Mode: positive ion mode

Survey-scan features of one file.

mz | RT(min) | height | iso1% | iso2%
415.222 | 12.77 | 1.3e1 | - | -
407.339 | 12.78 | 2.6e1 | - | -
517.360 | 12.78 | 1.6e1 | - | -
141.958 | 12.79 | 3.1e1 | - | -
452.378 | 12.79 | 2.7e1 | - | -
130.968 | 12.80 | 1.5e1 | - | -
117.960 | 12.80 | 1.4e1 | - | -
128.950 | 12.80 | 1.3e1 | - | -
429.310 | 12.81 | 5.5e1 | - | -
512.401 | 12.82 | 2.5e1 | - | -
468.379 | 12.84 | 2.7e1 | - | -
491.265 | 12.85 | 3.6e1 | - | -
452.384 | 12.85 | 2.2e1 | - | -
243.887 | 12.85 | 2.1e1 | - | -
565.204 | 12.86 | 2.7e1 | - | -
424.352 | 12.86 | 2.4e1 | - | -
430.311 | 12.86 | 1.8e1 | - | -
182.965 | 12.87 | 3.3e1 | - | -
407.328 | 12.88 | 2.9e1 | - | -
141.956 | 12.89 | 3.1e1 | - | -
165.991 | 12.89 | 2.0e1 | - | -
223.988 | 12.89 | 1.6e1 | - | -
438.376 | 12.89 | 1.4e1 | - | -
380.333 | 12.90 | 1.6e1 | - | -
491.272 | 12.90 | 3.9e1 | - | -
363.303 | 12.90 | 3.6e1 | - | -
531.259 | 12.90 | 2.7e1 | - | -
143.960 | 12.91 | 4.4e1 | - | -
112.515 | 12.93 | 2.6e1 | - | -
338.276 | 12.94 | 6.8e1 | - | -
142.988 | 12.95 | 1.5e1 | - | -
812.446 | 12.95 | 1.4e1 | - | -
491.260 | 12.96 | 4.2e1 | - | -
689.417 | 12.96 | 1.7e1 | - | -
747.408 | 12.97 | 3.0e1 | - | -
113.960 | 12.97 | 2.7e1 | - | -
659.359 | 12.97 | 2.7e1 | - | -
565.198 | 12.98 | 3.3e1 | 27 | -
182.964 | 13.00 | 2.9e1 | - | -
115.964 | 13.00 | 2.8e1 | - | -
588.357 | 13.00 | 2.6e1 | 23 | -
465.718 | 13.01 | 2.3e1 | - | -
491.269 | 13.01 | 3.7e1 | - | -
580.314 | 13.01 | 1.5e1 | - | -
510.326 | 13.02 | 5.3e1 | - | -
113.014 | 13.02 | 3.0e1 | - | -
117.957 | 13.02 | 1.3e1 | - | -
363.313 | 13.03 | 2.5e1 | - | -
364.337 | 13.03 | 2.1e1 | - | -
157.997 | 13.04 | 1.6e1 | - | -
550.411 | 13.05 | 2.0e1 | - | -
874.508 | 13.06 | 2.6e1 | - | -
101.071 | 13.06 | 1.6e1 | - | -
497.303 | 13.06 | 3.9e1 | - | -
140.993 | 13.06 | 3.2e1 | - | -
689.427 | 13.06 | 2.3e1 | - | -
693.448 | 13.06 | 2.1e1 | - | -
271.081 | 13.06 | 1.6e1 | - | -
711.458 | 13.07 | 7.2e1 | - | -
549.402 | 13.07 | 6.3e1 | - | -
747.419 | 13.07 | 5.8e1 | - | -
385.295 | 13.07 | 3.1e1 | - | -
659.345 | 13.07 | 3.0e1 | - | -
465.707 | 13.07 | 2.9e1 | - | -
113.965 | 13.07 | 2.6e1 | - | -
588.366 | 13.07 | 1.7e1 | - | -
895.484 | 13.08 | 5.1e1 | - | -
143.961 | 13.08 | 3.8e1 | - | -
466.209 | 13.08 | 3.3e1 | - | -
429.308 | 13.08 | 2.7e1 | - | -
391.179 | 13.08 | 2.1e1 | - | -
891.535 | 13.08 | 2.0e1 | - | -
812.440 | 13.08 | 1.7e1 | - | -
873.499 | 13.09 | 7.2e1 | - | -
465.214 | 13.09 | 6.3e1 | - | -
111.516 | 13.09 | 4.2e1 | - | -
112.516 | 13.12 | 2.3e1 | - | -
743.461 | 13.12 | 2.0e1 | - | -
408.354 | 13.12 | 1.4e1 | - | -
464.211 | 13.12 | 1.3e1 | - | -
158.000 | 13.13 | 1.7e1 | - | -
145.953 | 13.14 | 2.3e1 | - | -
747.404 | 13.15 | 3.6e1 | - | -
418.244 | 13.16 | 2.3e1 | - | -
353.267 | 13.17 | 5.0e1 | - | -
113.962 | 13.17 | 3.0e1 | - | -
241.881 | 13.17 | 1.7e1 | - | -
335.151 | 13.17 | 1.5e1 | - | -
158.959 | 13.17 | 2.8e1 | - | -
570.442 | 13.17 | 1.8e1 | - | -
711.446 | 13.18 | 3.4e1 | - | -
546.382 | 13.19 | 3.7e1 | - | -
143.959 | 13.21 | 4.5e1 | - | -
870.480 | 13.21 | 2.2e1 | - | -
184.985 | 13.22 | 5.2e1 | - | -
419.252 | 13.22 | 1.3e1 | - | -
100.013 | 13.22 | 1.3e1 | - | -
263.235 | 13.23 | 6.8e1 | - | -
353.262 | 13.23 | 5.5e1 | 20 | -
279.201 | 13.23 | 1.8e1 | - | -
409.084 | 13.23 | 1.8e1 | - | -
395.072 | 13.23 | 1.6e1 | - | -
165.985 | 13.23 | 1.6e1 | - | -
155.009 | 13.24 | 1.6e1 | - | -
113.966 | 13.26 | 3.0e1 | - | -
110.014 | 13.26 | 2.2e1 | - | -
418.236 | 13.27 | 4.2e1 | - | -
141.954 | 13.27 | 2.2e1 | - | -
435.107 | 13.27 | 1.5e1 | - | -
110.018 | 13.28 | 2.5e1 | - | -
457.224 | 13.28 | 6.4e1 | - | -
493.163 | 13.28 | 4.5e1 | - | -
158.961 | 13.28 | 2.5e1 | - | -
526.423 | 13.28 | 2.4e1 | - | -
546.375 | 13.28 | 2.0e1 | - | -
869.473 | 13.29 | 5.2e1 | - | -
339.272 | 13.29 | 2.7e1 | - | -
489.159 | 13.30 | 2.6e1 | - | -
182.963 | 13.31 | 3.0e1 | - | -
925.381 | 13.31 | 1.6e1 | - | -
101.068 | 13.31 | 1.6e1 | - | -
141.979 | 13.33 | 3.4e1 | - | -
100.012 | 13.34 | 1.7e1 | - | -
261.208 | 13.34 | 1.3e1 | - | -
113.962 | 13.34 | 2.3e1 | - | -
243.884 | 13.36 | 2.8e1 | - | -
223.984 | 13.36 | 2.0e1 | - | -
493.160 | 13.37 | 2.9e1 | - | -
158.964 | 13.38 | 2.9e1 | - | -
117.957 | 13.38 | 1.5e1 | - | -
115.965 | 13.39 | 2.7e1 | - | -
112.515 | 13.39 | 2.4e1 | - | -
182.963 | 13.40 | 2.5e1 | - | -
353.267 | 13.42 | 5.5e1 | - | -
140.993 | 13.43 | 3.2e1 | - | -
491.155 | 13.44 | 3.5e1 | - | -
223.986 | 13.44 | 2.5e1 | - | -
113.965 | 13.44 | 1.8e1 | - | -
570.447 | 13.44 | 1.5e1 | - | -
435.246 | 13.45 | 4.1e1 | - | -
243.885 | 13.45 | 2.3e1 | - | -
540.159 | 13.45 | 1.9e1 | - | -
165.989 | 13.45 | 1.5e1 | - | -
532.357 | 13.45 | 1.9e1 | - | -
142.990 | 13.46 | 1.5e1 | - | -
366.361 | 13.46 | 1.4e1 | - | -
917.486 | 13.47 | 3.9e1 | - | -
291.599 | 13.48 | 2.3e1 | - | -
110.015 | 13.48 | 2.1e1 | - | -
145.955 | 13.48 | 2.1e1 | - | -
541.172 | 13.49 | 4.9e1 | - | -
685.106 | 13.49 | 1.3e1 | - | -
484.263 | 13.50 | 2.3e1 | - | -
270.592 | 13.50 | 1.8e1 | - | -
142.984 | 13.50 | 1.6e1 | - | -
139.989 | 13.51 | 6.3e1 | - | -
473.257 | 13.51 | 4.0e1 | 35 | -
491.159 | 13.51 | 2.1e1 | - | -
435.234 | 13.52 | 3.4e1 | - | -
304.968 | 13.52 | 2.7e1 | - | -
145.949 | 13.52 | 1.6e1 | - | -
291.114 | 13.52 | 1.6e1 | - | -
917.499 | 13.54 | 4.0e1 | - | -
538.178 | 13.54 | 2.4e1 | - | -
300.976 | 13.54 | 2.1e1 | - | -
523.392 | 13.54 | 1.4e1 | - | -
113.014 | 13.55 | 3.2e1 | - | -
182.967 | 13.55 | 2.6e1 | - | -
489.180 | 13.55 | 1.4e1 | - | -
541.183 | 13.56 | 5.8e1 | - | -
140.995 | 13.56 | 2.9e1 | - | -
491.271 | 13.56 | 4.7e1 | - | -
947.514 | 13.56 | 1.6e1 | - | -
111.113 | 13.56 | 1.5e1 | - | -
473.260 | 13.57 | 4.2e1 | - | -
336.319 | 13.57 | 3.8e1 | - | -
506.257 | 13.57 | 3.1e1 | - | -
536.183 | 13.57 | 2.9e1 | - | -
115.966 | 13.57 | 2.6e1 | - | -
511.211 | 13.57 | 2.6e1 | - | -
143.961 | 13.58 | 4.4e1 | - | -
540.177 | 13.58 | 4.4e1 | - | -
270.593 | 13.59 | 2.3e1 | - | -
263.231 | 13.59 | 2.1e1 | - | -
158.958 | 13.59 | 1.8e1 | - | -
223.986 | 13.59 | 1.6e1 | - | -
529.381 | 13.60 | 3.3e1 | - | -
521.215 | 13.60 | 1.6e1 | - | -
580.206 | 13.60 | 1.6e1 | - | -
466.410 | 13.60 | 1.4e1 | - | -
484.268 | 13.61 | 3.7e1 | - | -
182.963 | 13.61 | 2.8e1 | - | -
435.244 | 13.62 | 3.5e1 | - | -
165.983 | 13.62 | 1.8e1 | - | -
142.990 | 13.62 | 1.3e1 | - | -
290.607 | 13.63 | 5.3e1 | - | -
578.179 | 13.63 | 3.4e1 | - | -
467.260 | 13.63 | 2.4e1 | - | -
356.384 | 13.63 | 2.2e1 | - | -
139.986 | 13.64 | 6.8e1 | - | -
